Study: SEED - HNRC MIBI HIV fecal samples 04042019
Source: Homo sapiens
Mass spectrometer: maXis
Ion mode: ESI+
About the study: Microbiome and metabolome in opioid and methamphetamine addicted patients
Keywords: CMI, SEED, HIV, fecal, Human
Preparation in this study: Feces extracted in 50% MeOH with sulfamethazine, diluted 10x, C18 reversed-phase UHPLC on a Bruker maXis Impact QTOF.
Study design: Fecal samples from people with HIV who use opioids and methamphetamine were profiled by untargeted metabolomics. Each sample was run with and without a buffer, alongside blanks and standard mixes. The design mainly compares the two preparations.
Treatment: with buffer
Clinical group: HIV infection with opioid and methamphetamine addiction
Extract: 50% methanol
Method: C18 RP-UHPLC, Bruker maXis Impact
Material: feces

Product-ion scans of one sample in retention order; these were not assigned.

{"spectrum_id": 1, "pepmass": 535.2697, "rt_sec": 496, "peak_list": [[73.0470, 2], [299.0623, 2], [435.2166, 3], [435.2516, 6], [437.2682, 2], [447.2209, 5], [449.2321, 3], [461.2394, 3], [463.2870, 3], [506.2267, 4], [507.2761, 7], [508.2806, 9], [509.2876, 6], [535.2690, 100]]}

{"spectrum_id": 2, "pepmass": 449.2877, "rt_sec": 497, "peak_list": [[165.0934, 6], [447.2704, 5], [447.3257, 15], [449.2865, 100]]}

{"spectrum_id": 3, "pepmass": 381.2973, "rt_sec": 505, "peak_list": [[130.9994, 12], [142.9959, 11], [147.0105, 6], [169.0139, 7], [170.9957, 14], [172.9913, 6], [185.0093, 14], [189.0042, 12], [190.9983, 10], [198.9984, 8], [199.0222, 7], [213.0416, 9], [338.3425, 6], [381.2966, 100]]}

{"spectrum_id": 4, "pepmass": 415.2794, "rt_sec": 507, "peak_list": [[133.0233, 39], [151.0745, 34], [177.0920, 4], [191.1041, 5], [192.1116, 4], [205.1179, 4], [327.2268, 100], [328.2287, 22], [415.2776, 19]]}

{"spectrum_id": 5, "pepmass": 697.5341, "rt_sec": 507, "peak_list": [[89.0593, 3], [102.0658, 2], [117.0885, 4], [124.0799, 2], [133.0232, 15], [133.0859, 7], [144.0761, 2], [233.1780, 2], [327.2277, 59], [328.2299, 12], [329.2311, 2], [415.2789, 100], [416.2820, 31], [417.2838, 2]]}

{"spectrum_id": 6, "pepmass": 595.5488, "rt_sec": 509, "peak_list": [[67.0529, 6], [99.0591, 6], [113.0753, 6], [131.0894, 6], [305.8396, 9], [325.2581, 8], [577.5369, 40], [578.5369, 14], [595.5488, 100]]}

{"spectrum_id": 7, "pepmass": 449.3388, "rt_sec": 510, "peak_list": [[187.0338, 8], [447.2906, 5], [449.3394, 100]]}

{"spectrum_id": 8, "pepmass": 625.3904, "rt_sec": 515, "peak_list": [[331.9522, 2], [351.9641, 1], [393.9695, 2], [413.9774, 2], [415.9725, 2], [455.9851, 2], [475.9926, 3], [477.9889, 5], [540.0054, 11], [541.0084, 3], [558.0160, 4], [622.0281, 100], [623.0306, 27], [625.3937, 5]]}

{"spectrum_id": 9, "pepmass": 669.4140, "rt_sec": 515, "peak_list": [[89.0583, 5], [133.0849, 8], [669.4150, 100]]}

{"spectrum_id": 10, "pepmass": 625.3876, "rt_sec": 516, "peak_list": [[331.9546, 2], [393.9693, 3], [413.9743, 3], [415.9727, 1], [455.9894, 3], [457.9840, 1], [475.9931, 3], [477.9883, 5], [540.0059, 14], [541.0093, 3], [558.0159, 4], [622.0281, 100], [623.0314, 26], [625.3936, 4]]}

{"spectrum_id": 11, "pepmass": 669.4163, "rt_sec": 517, "peak_list": [[89.0607, 6], [102.0676, 5], [133.0874, 5], [144.0763, 9], [155.1000, 8], [298.2417, 5], [645.3550, 6], [669.4186, 100]]}

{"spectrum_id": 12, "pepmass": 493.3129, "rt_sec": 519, "peak_list": [[293.1943, 4], [493.3119, 100]]}

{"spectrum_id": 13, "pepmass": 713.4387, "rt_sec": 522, "peak_list": [[80.0541, 12], [89.0605, 8], [102.0659, 10], [117.0889, 8], [124.0796, 11], [133.0866, 13], [149.1351, 7], [157.1244, 7], [166.0879, 12], [175.1344, 7], [177.1127, 8], [331.1720, 6], [371.2385, 7], [713.4462, 100]]}

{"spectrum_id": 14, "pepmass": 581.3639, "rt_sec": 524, "peak_list": [[299.1371, 15], [581.3649, 100]]}

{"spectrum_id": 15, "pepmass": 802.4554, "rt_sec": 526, "peak_list": [[89.0600, 4], [117.0917, 3], [133.0846, 6], [166.0885, 2], [175.1324, 3], [177.1153, 2], [184.0718, 7], [233.1888, 4], [277.2150, 5], [451.2303, 2], [757.4683, 4], [799.9840, 7], [800.4868, 4], [802.4597, 100]]}

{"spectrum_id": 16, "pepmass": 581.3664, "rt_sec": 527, "peak_list": [[233.1917, 4], [299.1381, 11], [397.3693, 3], [481.3026, 5], [581.3663, 100]]}

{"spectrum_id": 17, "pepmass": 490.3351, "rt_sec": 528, "peak_list": [[208.0426, 15], [209.0490, 2], [472.3240, 100], [473.3274, 40], [474.3269, 11], [475.3264, 2]]}

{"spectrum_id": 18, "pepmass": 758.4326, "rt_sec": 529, "peak_list": [[89.0578, 1], [133.0850, 3], [147.0792, 2], [233.1893, 6], [277.2156, 3], [625.3923, 1], [669.4181, 3], [713.4420, 3], [714.4448, 2], [726.4482, 2], [726.9517, 1], [755.9532, 2], [756.4562, 2], [758.4327, 100]]}

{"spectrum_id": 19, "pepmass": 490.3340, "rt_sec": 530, "peak_list": [[208.0430, 11], [209.0454, 2], [472.3243, 100], [473.3268, 27], [474.3266, 10], [490.3318, 2]]}

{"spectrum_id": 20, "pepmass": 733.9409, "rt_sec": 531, "peak_list": [[89.0587, 26], [121.0660, 24], [133.0848, 30], [147.0794, 29], [233.1883, 100], [277.2154, 53], [407.2038, 33], [625.3893, 28], [669.4153, 43], [704.4354, 42], [704.9410, 42], [713.4429, 61], [714.4520, 24], [733.9398, 28]]}

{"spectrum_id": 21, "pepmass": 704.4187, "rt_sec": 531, "peak_list": [[89.0589, 3], [117.0879, 3], [133.0849, 5], [165.0898, 2], [177.1138, 5], [188.1038, 2], [233.1884, 5], [277.2146, 5], [363.1765, 2], [451.2330, 4], [701.4984, 3], [701.9394, 2], [702.4590, 2], [704.4201, 100]]}

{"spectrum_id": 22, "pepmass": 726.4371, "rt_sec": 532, "peak_list": [[81.0302, 9], [89.0613, 10], [117.0902, 20], [133.0847, 13], [144.0743, 11], [166.0909, 12], [177.1096, 14], [233.1875, 17], [669.4144, 10], [713.4341, 10], [722.8951, 19], [723.4004, 10], [724.4135, 9], [726.4340, 100]]}

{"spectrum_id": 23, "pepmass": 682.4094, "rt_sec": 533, "peak_list": [[117.0910, 3], [121.0624, 3], [149.0969, 2], [177.1126, 2], [233.1865, 8], [277.2142, 4], [363.1737, 3], [407.2041, 2], [429.2795, 2], [451.2334, 2], [625.3839, 2], [626.4003, 2], [669.4120, 5], [682.4059, 100]]}

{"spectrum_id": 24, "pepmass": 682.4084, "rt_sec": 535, "peak_list": [[89.0614, 7], [121.0660, 5], [133.0850, 8], [147.0811, 5], [177.1127, 6], [186.1248, 4], [233.1888, 13], [277.2149, 8], [625.3987, 5], [669.4163, 11], [670.4208, 5], [678.8773, 7], [679.3727, 12], [682.4064, 100]]}

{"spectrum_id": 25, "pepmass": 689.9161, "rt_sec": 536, "peak_list": [[121.0654, 40], [133.0847, 56], [165.0888, 37], [188.1038, 25], [233.1874, 100], [234.1924, 33], [277.2165, 84], [355.2646, 79], [550.5646, 31], [625.3950, 45], [648.3703, 60], [648.8660, 40], [669.4136, 49], [670.4333, 28]]}

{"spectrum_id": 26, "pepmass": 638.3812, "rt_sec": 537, "peak_list": [[121.0669, 3], [133.0851, 2], [147.0778, 2], [233.1871, 4], [407.2011, 3], [451.2332, 3], [495.2576, 3], [599.4294, 2], [625.3965, 6], [626.3936, 2], [636.1484, 4], [638.3805, 100]]}

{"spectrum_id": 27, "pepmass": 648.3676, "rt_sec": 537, "peak_list": [[121.0635, 1], [147.0791, 1], [233.1893, 4], [277.2156, 3], [407.2017, 1], [493.3148, 2], [537.3408, 2], [581.3635, 2], [582.3702, 1], [616.3809, 2], [616.8932, 1], [625.3922, 5], [626.3964, 2], [648.3669, 100]]}

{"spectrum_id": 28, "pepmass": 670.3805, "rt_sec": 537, "peak_list": [[89.0604, 2], [121.0662, 2], [133.0854, 2], [165.0896, 1], [233.1894, 2], [271.1494, 1], [277.2208, 2], [475.3001, 1], [494.3172, 1], [581.3684, 2], [625.3898, 3], [638.4044, 2], [638.9009, 1], [670.3818, 100]]}

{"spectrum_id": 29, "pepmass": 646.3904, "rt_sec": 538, "peak_list": [[121.0636, 45], [133.0852, 29], [147.0795, 35], [165.0903, 35], [233.1891, 100], [277.2143, 49], [449.2877, 25], [537.3395, 32], [581.3596, 49], [616.3865, 26], [616.8868, 28], [617.3790, 22], [625.3917, 96], [626.3922, 30]]}

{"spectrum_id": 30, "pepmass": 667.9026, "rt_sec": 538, "peak_list": [[89.0604, 46], [121.0638, 27], [147.0811, 32], [165.0901, 23], [166.0926, 19], [233.1880, 100], [234.1921, 19], [277.2162, 78], [524.5080, 28], [581.3646, 35], [625.3881, 76], [626.4047, 30], [638.4051, 23], [638.8961, 33]]}
